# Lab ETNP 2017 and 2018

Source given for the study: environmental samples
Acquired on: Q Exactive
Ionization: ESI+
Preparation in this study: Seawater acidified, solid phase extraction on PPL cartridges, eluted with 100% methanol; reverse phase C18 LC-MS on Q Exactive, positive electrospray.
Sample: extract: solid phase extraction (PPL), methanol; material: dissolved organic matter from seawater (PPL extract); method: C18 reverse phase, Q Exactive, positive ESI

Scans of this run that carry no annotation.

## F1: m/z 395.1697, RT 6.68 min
229.122:38 257.117:44 271.133:49 285.148:33 289.143:32 299.128:47 317.138:56 331.154:48 377.156:54 395.174:100

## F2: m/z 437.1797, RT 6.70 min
93.070:15 253.124:15 285.149:15 299.128:18 313.143:19 341.138:16 359.149:22 373.163:14 419.163:19 437.184:100

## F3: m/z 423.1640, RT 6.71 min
299.126:18 299.163:17 313.142:17 327.157:19 345.136:17 345.168:18 359.183:17 405.143:19 405.190:17 423.160:100

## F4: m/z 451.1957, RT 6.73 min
109.065:25 267.138:27 327.159:27 355.154:32 359.149:27 373.165:28 387.180:30 415.174:30 433.188:36 451.200:100

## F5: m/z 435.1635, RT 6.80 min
171.116:63 283.133:65 297.149:72 311.164:73 339.160:73 357.170:100 371.188:85 399.181:73 403.131:66 417.197:90

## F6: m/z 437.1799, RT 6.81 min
253.123:17 299.128:14 313.143:18 341.137:18 359.149:21 373.163:15 377.159:15 405.152:15 419.163:22 437.184:100

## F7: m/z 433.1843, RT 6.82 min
267.138:45 295.133:50 309.148:52 327.159:57 337.143:48 355.154:47 369.169:53 387.179:62 397.158:42 415.172:100

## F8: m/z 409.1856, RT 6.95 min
243.138:66 271.133:73 285.148:88 303.159:68 313.143:86 331.154:100 345.170:86 359.149:83 363.181:63 391.175:94

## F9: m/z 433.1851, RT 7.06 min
295.133:7 309.148:7 327.159:7 337.143:7 355.154:8 369.169:8 401.160:7 415.170:14 415.214:7 433.190:100

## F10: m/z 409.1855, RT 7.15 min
229.122:59 253.123:59 271.133:58 285.149:82 313.144:100 331.154:84 345.170:77 359.149:63 373.164:60 391.174:85

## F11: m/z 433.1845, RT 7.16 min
267.138:7 281.153:7 309.149:10 327.159:8 355.152:7 387.178:8 401.161:8 415.168:13 415.214:8 433.190:100

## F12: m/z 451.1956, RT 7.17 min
107.086:78 157.102:65 173.096:64 229.122:65 295.133:73 313.144:70 327.159:73 355.153:87 373.165:75 433.181:100

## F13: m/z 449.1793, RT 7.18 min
173.096:8 311.163:8 339.158:9 371.143:9 371.190:8 385.205:9 417.148:9 431.167:13 431.219:11 449.178:100

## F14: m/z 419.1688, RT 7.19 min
183.116:7 267.137:8 313.142:8 341.174:8 355.190:7 383.188:7 387.139:7 401.150:10 401.201:12 419.165:100

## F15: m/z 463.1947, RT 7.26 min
107.086:58 119.086:58 149.096:61 255.138:60 339.160:62 353.175:58 367.154:59 399.180:61 431.170:81 445.178:100

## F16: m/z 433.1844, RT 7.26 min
119.086:6 281.153:8 309.148:8 327.159:8 355.153:9 369.167:7 401.162:7 415.169:13 415.214:7 433.188:100

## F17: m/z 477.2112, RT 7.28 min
109.065:16 133.101:19 157.102:17 159.117:16 211.112:15 339.159:15 353.175:16 367.153:18 459.199:19 477.215:100

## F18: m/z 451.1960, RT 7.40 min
107.086:84 121.101:72 157.101:75 173.096:89 267.138:75 313.144:84 355.154:100 373.164:86 419.169:80 433.179:94

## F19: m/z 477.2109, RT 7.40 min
107.085:19 123.080:14 133.101:15 135.080:14 157.101:16 335.165:14 339.159:16 413.196:16 459.197:15 477.216:100

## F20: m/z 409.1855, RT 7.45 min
229.122:74 253.122:69 271.133:79 285.148:80 299.128:72 313.144:87 331.154:100 345.169:72 359.149:70 391.173:97

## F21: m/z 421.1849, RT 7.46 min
241.122:11 283.133:12 297.149:13 325.144:11 343.154:17 357.169:15 375.179:21 389.160:12 403.170:18 421.189:100

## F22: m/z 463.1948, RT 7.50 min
105.070:8 109.065:9 123.080:9 133.101:9 223.112:8 385.161:9 427.218:9 431.170:10 445.178:10 463.200:100

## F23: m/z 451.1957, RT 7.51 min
107.086:82 187.113:71 267.138:85 295.132:70 313.144:100 327.158:66 345.169:68 373.163:87 387.177:66 433.179:100

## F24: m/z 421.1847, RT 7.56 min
255.138:15 283.133:14 297.148:15 325.143:12 343.154:14 357.169:14 375.180:13 389.159:14 403.170:19 421.188:100

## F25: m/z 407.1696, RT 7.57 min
171.117:13 241.123:15 311.163:13 329.137:18 329.174:14 371.185:14 375.141:14 389.153:18 389.200:18 407.166:100

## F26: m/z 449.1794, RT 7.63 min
133.101:7 159.081:7 297.148:7 325.181:7 371.185:10 385.203:8 417.145:8 417.194:7 431.212:14 449.174:100

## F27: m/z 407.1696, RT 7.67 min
227.107:14 241.123:15 283.169:14 311.164:16 329.175:19 343.191:19 371.186:14 389.151:14 389.199:20 407.167:100

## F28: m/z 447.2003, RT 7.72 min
107.086:76 145.101:80 173.096:80 281.154:93 323.164:87 341.175:77 351.159:84 369.168:78 415.173:77 429.185:100

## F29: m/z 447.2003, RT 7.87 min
109.065:51 133.101:47 159.117:51 189.091:44 309.149:48 323.164:55 351.158:54 369.167:68 415.175:51 429.185:100

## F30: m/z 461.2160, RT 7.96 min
93.070:13 119.086:15 123.080:13 309.148:14 323.163:15 365.175:13 383.185:16 411.180:13 443.204:26 461.222:100

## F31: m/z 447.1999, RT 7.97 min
109.065:60 119.085:72 173.096:74 295.169:61 341.174:69 351.158:63 369.169:75 397.164:60 401.196:71 429.185:100

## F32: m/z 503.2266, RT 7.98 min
105.070:49 107.086:57 109.065:45 109.101:48 135.080:46 149.096:50 173.095:47 205.023:93 441.196:100 485.215:97

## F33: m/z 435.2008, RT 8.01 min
107.085:50 119.086:50 135.081:51 161.096:50 255.137:55 269.153:55 297.149:53 339.160:57 357.170:62 417.187:100

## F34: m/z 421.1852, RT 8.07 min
255.139:15 283.132:14 297.148:17 343.153:21 357.169:15 361.165:16 389.157:18 403.167:20 403.220:17 421.182:100

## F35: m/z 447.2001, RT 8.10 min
95.085:7 107.086:9 109.065:9 119.086:7 133.101:7 145.101:8 309.149:7 323.164:8 429.184:12 447.206:100

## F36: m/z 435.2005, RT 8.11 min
109.065:69 123.081:67 255.138:77 279.137:72 297.147:78 339.159:73 357.169:85 371.186:72 403.176:98 417.187:100

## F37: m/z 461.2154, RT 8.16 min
107.086:13 123.080:16 135.080:14 145.101:13 183.117:14 337.179:15 365.176:14 425.195:13 443.204:21 461.221:100

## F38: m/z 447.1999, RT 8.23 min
107.086:6 157.101:8 171.117:7 295.168:6 323.164:6 327.159:6 411.218:7 415.175:11 429.184:10 447.204:100

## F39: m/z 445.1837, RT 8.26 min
107.086:6 119.086:7 133.101:6 349.180:7 367.190:6 381.206:6 399.216:7 413.158:7 427.218:10 445.177:100

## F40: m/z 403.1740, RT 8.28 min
297.149:9 311.164:7 325.143:9 325.180:9 339.197:8 357.207:10 371.148:7 385.158:9 385.204:16 403.173:100

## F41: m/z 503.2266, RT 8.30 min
93.070:8 95.086:9 107.086:11 119.085:9 121.101:11 133.101:10 157.101:9 185.132:9 467.200:8 503.227:100

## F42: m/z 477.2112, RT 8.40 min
81.070:9 107.086:9 109.065:11 121.101:9 133.101:12 181.086:9 293.155:9 441.231:10 459.199:11 477.217:100

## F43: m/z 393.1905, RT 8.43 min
81.070:37 255.138:37 269.154:31 287.164:29 315.159:41 343.154:28 347.186:33 361.164:30 375.178:40 393.193:100

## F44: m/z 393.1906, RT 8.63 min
113.060:39 255.138:23 269.153:18 301.143:18 315.159:33 333.169:21 347.186:18 361.164:23 375.177:25 393.193:100

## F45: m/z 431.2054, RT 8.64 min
109.065:69 119.086:64 145.101:66 201.127:68 307.170:66 325.179:64 353.176:66 353.210:71 371.186:79 413.193:100

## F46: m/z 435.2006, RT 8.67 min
119.086:11 133.101:11 145.101:11 157.101:10 297.148:12 329.175:10 357.170:21 403.174:16 417.190:13 435.204:100

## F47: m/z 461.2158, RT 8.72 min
107.086:100 109.065:66 119.085:67 121.102:72 171.117:96 173.096:72 191.107:77 241.122:69 267.139:68 443.205:100

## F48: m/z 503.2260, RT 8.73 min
81.070:9 93.070:9 95.086:9 107.085:9 109.065:10 119.085:9 123.080:9 145.101:8 485.251:14 503.227:100

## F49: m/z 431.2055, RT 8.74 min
107.085:99 119.086:100 133.101:73 157.102:74 183.117:88 237.127:76 279.137:77 325.181:93 413.194:95 413.234:85

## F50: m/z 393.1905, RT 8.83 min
199.112:26 213.128:26 227.143:26 255.138:33 269.154:32 273.149:26 315.159:38 333.170:29 375.179:28 393.194:100

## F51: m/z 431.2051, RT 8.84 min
109.101:55 119.086:59 133.102:55 135.080:52 173.096:66 173.133:51 311.162:53 353.175:53 399.179:57 413.188:100

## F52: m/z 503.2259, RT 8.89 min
81.070:10 95.086:9 109.065:9 119.086:11 145.101:13 159.117:11 173.096:9 471.197:11 485.210:10 503.226:100

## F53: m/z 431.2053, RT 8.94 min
107.085:7 119.086:8 145.101:8 191.107:7 353.173:7 367.228:8 371.186:8 399.179:8 413.195:10 431.211:100

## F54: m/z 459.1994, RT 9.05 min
81.070:6 93.070:7 107.086:9 119.086:6 121.101:6 133.101:9 169.101:6 427.171:6 441.227:10 459.194:100

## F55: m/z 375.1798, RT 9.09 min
157.101:12 159.117:14 255.138:12 269.154:14 297.148:13 329.174:12 343.153:12 357.168:13 357.206:15 375.178:100

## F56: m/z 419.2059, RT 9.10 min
107.085:11 145.101:13 281.152:11 295.169:11 314.139:12 355.190:12 374.160:13 387.180:11 401.195:14 419.210:100

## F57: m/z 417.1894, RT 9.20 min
107.085:7 145.101:7 283.170:7 311.163:8 321.184:7 373.197:8 381.206:8 385.159:11 399.217:12 417.187:100

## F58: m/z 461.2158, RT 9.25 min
119.086:9 133.101:11 145.102:12 159.080:9 159.117:10 183.116:10 185.133:10 187.111:9 429.189:10 461.220:100

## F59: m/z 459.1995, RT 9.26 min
95.085:78 107.085:63 109.065:100 119.086:94 133.101:66 137.097:67 157.101:67 173.097:64 427.173:94 441.224:65

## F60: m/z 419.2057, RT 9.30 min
107.086:14 109.101:9 119.086:11 183.117:11 299.165:9 313.179:9 341.176:9 359.186:11 401.194:11 419.210:100

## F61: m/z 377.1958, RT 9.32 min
107.085:47 211.149:45 257.152:44 271.169:72 285.148:47 299.164:73 327.159:66 345.168:52 359.184:59 377.193:100

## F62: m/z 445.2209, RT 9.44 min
95.086:67 107.086:100 133.102:66 135.080:55 159.117:56 189.092:59 223.147:56 293.153:55 427.202:56 427.249:85

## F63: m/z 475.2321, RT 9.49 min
95.086:76 105.070:82 107.086:72 119.086:71 121.101:100 133.101:76 145.101:73 159.116:72 173.095:85 213.126:70

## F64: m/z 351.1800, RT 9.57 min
83.049:98 147.117:39 161.132:41 167.070:87 181.086:36 219.101:58 237.111:37 251.127:100 273.148:35 301.143:40

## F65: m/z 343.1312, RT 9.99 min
81.070:15 95.086:17 223.112:13 223.148:14 265.159:19 283.169:18 297.185:16 311.164:18 325.180:22 343.132:100

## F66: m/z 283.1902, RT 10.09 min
95.085:77 107.085:77 109.101:100 121.101:61 123.117:63 135.080:88 163.148:79 195.101:60 205.159:53 283.193:72

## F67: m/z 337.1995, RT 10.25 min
81.070:9 93.070:9 109.101:8 121.101:11 123.117:9 159.117:10 277.178:15 287.201:8 305.210:14 337.198:100

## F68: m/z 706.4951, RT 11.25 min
327.079:10 383.141:27 401.344:3 439.204:56 495.265:100 550.138:3 551.329:49 607.391:54 663.456:30

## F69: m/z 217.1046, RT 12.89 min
80.948:41 87.977:3 90.977:11 110.071:2 134.072:2 135.067:2 175.098:4 176.092:3 200.106:7 217.104:100

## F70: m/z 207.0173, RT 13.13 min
115.964:100 116.972:8 133.975:47 138.980:2 148.087:2 156.991:12 165.113:2 165.991:7 184.002:16 207.017:2

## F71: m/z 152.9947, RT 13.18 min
88.004:18 88.952:21 89.002:100 98.007:53 100.014:31 111.968:78 112.018:46 117.959:26 129.979:36 135.970:17
